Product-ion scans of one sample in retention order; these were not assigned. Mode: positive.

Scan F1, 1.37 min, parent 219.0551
86.0967 12
140.9065 15
177.0049 13
177.9296 11
209.0702 20
217.1055 100
219.0533 31

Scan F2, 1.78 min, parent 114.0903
81.9523 4
90.9478 14
96.0068 5
96.0809 5
114.0914 100

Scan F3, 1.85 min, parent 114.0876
79.0533 9
90.9445 17
114.0899 100

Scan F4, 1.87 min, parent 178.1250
91.0549 5
98.9807 4
106.0512 5
119.0487 27
154.9376 3
155.9303 3
156.9742 5
167.0187 5
169.9906 5
178.1214 100

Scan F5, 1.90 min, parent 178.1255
103.0529 18
119.0496 100
136.9378 24
169.0099 18

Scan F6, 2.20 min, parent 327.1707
81.0701 9
101.0488 9
167.1438 8
210.1182 17
226.0880 8
228.1742 11
264.1415 9
325.1206 9
325.1820 16
327.1676 100

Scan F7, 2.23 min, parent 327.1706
103.0392 8
170.0867 7
191.0874 7
210.1081 19
212.1188 13
218.0894 8
277.0573 10
281.1631 8
325.1675 10
327.1711 100

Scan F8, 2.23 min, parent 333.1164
81.0361 7
157.0640 9
221.8863 11
227.9309 10
246.0100 8
277.9885 7
315.1808 9
320.1832 7
331.1330 8
333.1122 100

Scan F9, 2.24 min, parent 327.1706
88.0507 5
121.0876 5
148.0390 6
152.1020 10
191.0950 7
291.0796 5
293.1284 11
309.1668 5
311.1318 7
327.1723 100

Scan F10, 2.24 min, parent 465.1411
149.1341 7
160.0903 8
161.0921 8
245.1197 11
249.0582 9
380.2315 8
391.1072 9
437.1392 11
440.0791 9
465.1355 100

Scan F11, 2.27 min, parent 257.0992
117.0430 6
171.0166 8
178.0287 7
186.9222 6
187.1809 7
196.0801 6
200.1120 7
239.0975 5
239.1486 10
257.0985 100

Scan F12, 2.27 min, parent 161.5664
97.0631 12
100.9917 19
117.0378 19
125.0625 12
126.0436 48
139.0517 100
145.0178 42
147.0242 15
148.0558 18
149.0445 16

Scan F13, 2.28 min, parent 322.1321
163.1273 3
207.0458 2
228.1141 3
239.1108 3
262.0829 3
262.1326 9
303.0272 3
319.1289 3
320.0979 3
320.1394 100

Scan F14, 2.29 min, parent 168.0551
84.9615 18
109.0670 12
112.9901 11
126.0499 12
126.9760 10
139.0524 24
144.0067 9
144.9679 10
148.0541 10
168.0553 100

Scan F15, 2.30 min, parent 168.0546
84.9604 26
113.0352 6
121.0616 6
125.9891 6
126.0431 10
139.0519 24
151.0889 6
155.0475 6
160.9848 6
168.0552 100

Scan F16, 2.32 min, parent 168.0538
79.0551 9
84.9633 21
117.0394 11
126.0437 11
133.0302 10
136.0509 11
146.0387 12
148.0593 20
160.9967 12
168.0554 100

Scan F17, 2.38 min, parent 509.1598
137.0600 10
195.0608 7
215.9734 9
270.0560 10
438.9001 7
464.0606 6
465.5147 8
490.2462 8
507.1415 6
509.1627 100

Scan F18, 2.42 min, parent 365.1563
189.0440 1
233.0958 1
250.9952 1
275.1085 1
319.1374 2
345.1556 1
349.1428 1
363.1627 100
363.2443 2
365.1575 67

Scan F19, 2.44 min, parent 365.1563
305.1543 6
363.1620 100
365.1583 40

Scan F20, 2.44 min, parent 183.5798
97.9679 41
113.9647 20
126.0433 33
139.0502 36
141.9588 32
143.0004 21
145.0185 47
145.9747 21
161.0644 100
163.0264 34

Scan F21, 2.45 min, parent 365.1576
305.1554 7
306.1612 2
363.1626 100
365.1588 21

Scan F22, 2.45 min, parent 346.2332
89.0597 43
133.0854 39
134.0898 4
177.1117 16
221.1371 4
283.1742 3
327.2011 100
328.2041 26
329.2078 5
344.2280 6

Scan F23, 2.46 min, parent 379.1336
163.0324 6
203.0598 7
219.0341 5
223.0597 11
277.0981 14
285.2721 5
291.1122 6
319.1392 15
377.1391 100
379.1311 82

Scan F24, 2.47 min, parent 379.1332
145.0189 6
216.1223 7
235.1149 6
235.2789 5
254.9112 5
255.0638 6
299.9978 5
319.1366 22
377.1408 100
379.1328 82

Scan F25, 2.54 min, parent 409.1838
205.0119 1
205.0863 1
276.1722 1
357.1068 1
363.1650 3
369.9958 1
386.2675 1
406.9353 1
407.1896 100
409.1830 29

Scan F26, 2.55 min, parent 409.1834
155.0281 1
165.0244 1
194.0651 1
225.1512 1
277.1203 1
363.1567 1
386.7080 1
390.3575 1
407.1882 100
409.1834 61

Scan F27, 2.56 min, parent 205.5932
106.1140 10
137.9859 11
139.0507 50
161.0627 44
163.0276 36
183.0555 10
183.0791 100
184.0780 17
189.0406 11
203.0610 8

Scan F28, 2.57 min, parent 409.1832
349.1852 10
407.1896 100
409.1845 31

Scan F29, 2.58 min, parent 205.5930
126.0412 17
139.0518 15
145.0158 28
155.0141 13
161.0656 29
163.0290 13
183.0774 100
189.0442 55
191.0474 12
196.0863 13

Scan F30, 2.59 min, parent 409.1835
349.1815 12
350.1872 2
407.1882 100
409.1850 12

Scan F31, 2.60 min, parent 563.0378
293.0137 100
293.1441 3
294.0135 10
295.0112 6
296.0256 3
311.0178 4
311.0463 3
481.2641 14
482.2580 3
491.0122 3

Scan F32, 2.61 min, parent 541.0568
108.0432 2
156.0112 59
157.0149 6
158.0090 2
203.0364 2
253.9949 2
271.0316 100
272.0342 18
273.0269 11
459.2794 3

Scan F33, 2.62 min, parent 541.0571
108.0447 4
156.0112 34
157.0145 4
175.0509 3
177.9743 4
197.0741 2
271.0305 100
272.0342 14
273.0303 8
539.2141 2

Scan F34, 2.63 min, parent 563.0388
105.0174 5
135.0207 6
292.9491 5
293.0139 100
294.0138 12
295.0074 10
351.9766 4
481.2575 4
497.6576 4
561.1981 4

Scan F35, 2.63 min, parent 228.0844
146.9926 4
154.0640 15
180.0651 14
181.0765 100
182.0793 8
199.0852 76
200.0883 11
209.0711 35
210.0730 5
228.0819 17

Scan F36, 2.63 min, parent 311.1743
87.0417 9
129.0551 8
135.1207 12
136.1131 17
167.0379 7
239.1555 8
294.1666 13
299.0144 9
309.1839 26
311.1776 100

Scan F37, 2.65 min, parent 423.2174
157.1062 10
171.0961 11
174.1008 13
179.1479 10
182.9565 12
236.1019 12
275.9330 11
363.1697 13
421.1675 38
423.2207 100

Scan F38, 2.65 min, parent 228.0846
163.9394 23
181.0767 83
182.0797 15
189.0392 21
199.0868 100
200.0876 19
207.0534 14
209.0713 44
224.9669 18
228.0827 51

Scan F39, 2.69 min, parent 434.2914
89.0598 31
133.0857 36
177.1120 20
221.1379 7
265.1653 4
371.2283 4
415.2537 100
416.2573 21
417.2605 5
432.2802 32

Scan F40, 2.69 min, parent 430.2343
89.0599 28
103.0393 3
133.0857 38
177.1121 16
221.1387 5
265.1650 2
327.2003 2
371.2292 3
415.2537 100
416.2573 11

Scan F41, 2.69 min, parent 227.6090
89.0611 17
100.9902 10
139.0553 18
145.0214 25
148.0561 17
161.0642 55
183.0799 44
189.0433 22
205.0916 100
207.0535 27

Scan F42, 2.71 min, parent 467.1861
160.0424 5
163.0254 7
172.9893 6
341.7523 7
379.1689 5
407.1850 5
418.1223 8
446.4209 5
465.1937 99
467.1879 100

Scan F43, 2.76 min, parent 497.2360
192.9415 1
232.0839 1
273.0408 1
305.1668 1
306.1622 1
362.1114 2
451.2142 4
493.1776 2
495.2421 92
497.2358 100

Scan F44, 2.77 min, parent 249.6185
145.0163 28
161.0657 64
163.0256 13
183.0795 17
189.0457 19
205.0918 37
207.0518 17
218.1014 28
227.1060 100
233.0715 27

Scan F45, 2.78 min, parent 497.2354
172.1044 1
363.1613 1
393.2085 1
397.9373 1
437.2350 3
495.2414 100
497.2370 76

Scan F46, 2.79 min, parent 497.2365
437.2355 7
438.2441 4
495.1528 1
495.2411 100
497.2360 23

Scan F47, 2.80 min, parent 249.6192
161.0639 43
174.0718 31
183.0789 25
189.0438 23
196.0907 45
205.0913 24
207.0532 18
219.0817 24
227.1059 100
233.0703 43

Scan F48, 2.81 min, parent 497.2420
437.2356 11
438.2409 2
495.2411 100
497.2385 9

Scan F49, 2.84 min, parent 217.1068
83.0517 7
89.0536 5
111.0411 8
124.0813 5
127.0755 4
133.9290 7
173.0796 12
189.0540 4
199.0949 8
217.1049 100

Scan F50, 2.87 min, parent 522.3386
89.0598 31
133.0858 38
177.1121 20
221.1383 8
265.1654 4
503.3060 100
504.3090 24
505.3122 5
520.3327 92
522.3350 5

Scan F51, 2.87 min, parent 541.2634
393.2092 1
437.2329 1
481.2644 4
482.2655 1
495.2383 1
499.9565 1
539.2673 100
541.2617 87

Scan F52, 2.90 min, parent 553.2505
87.0452 11
168.0991 4
233.0684 4
289.1631 4
459.2773 4
471.2544 4
495.2438 6
516.4814 4
550.3402 10
553.2464 100

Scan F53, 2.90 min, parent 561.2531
133.0872 8
155.1008 5
177.1038 4
222.9247 4
315.0603 5
403.0979 15
499.0682 4
503.3139 5
559.2768 5
561.2488 100

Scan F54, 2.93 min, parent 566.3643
89.0599 26
133.0856 27
177.1122 10
221.1371 4
265.1635 3
547.3333 66
548.3358 15
549.3354 3
564.3579 100
566.3654 7

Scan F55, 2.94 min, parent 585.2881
213.0037 1
343.0648 1
393.2174 1
419.2310 1
433.6622 1
490.3532 1
549.1362 1
552.5303 1
583.2946 66
585.2881 100

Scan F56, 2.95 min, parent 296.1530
124.0490 4
150.9043 4
177.0867 4
220.1393 5
235.1064 4
236.8531 4
251.0800 4
283.1811 8
294.1429 10
296.1526 100

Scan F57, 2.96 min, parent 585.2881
481.2652 2
525.2863 7
526.3002 2
583.1927 2
583.2924 100
585.2892 51

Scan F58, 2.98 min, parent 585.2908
525.2895 11
526.2941 3
583.2924 100
585.2883 18

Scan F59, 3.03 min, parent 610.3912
87.0442 2
89.0598 17
133.0857 22
177.1124 9
221.1383 3
591.3591 45
592.3611 12
593.3632 3
608.3854 100
610.3900 6

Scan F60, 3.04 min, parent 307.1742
89.0592 99
90.0622 18
133.0857 100
144.0767 57
166.0928 39
167.0849 17
177.1129 23
188.1050 29
221.1331 17
265.1602 14

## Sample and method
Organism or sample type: Homo sapiens
Acquired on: maXis impact HD
Method: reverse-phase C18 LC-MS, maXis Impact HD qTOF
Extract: 90% ethanol-water
Material: stool (fecal swab)
Project: American Gut Phase 1 - Metabolomics
Accession: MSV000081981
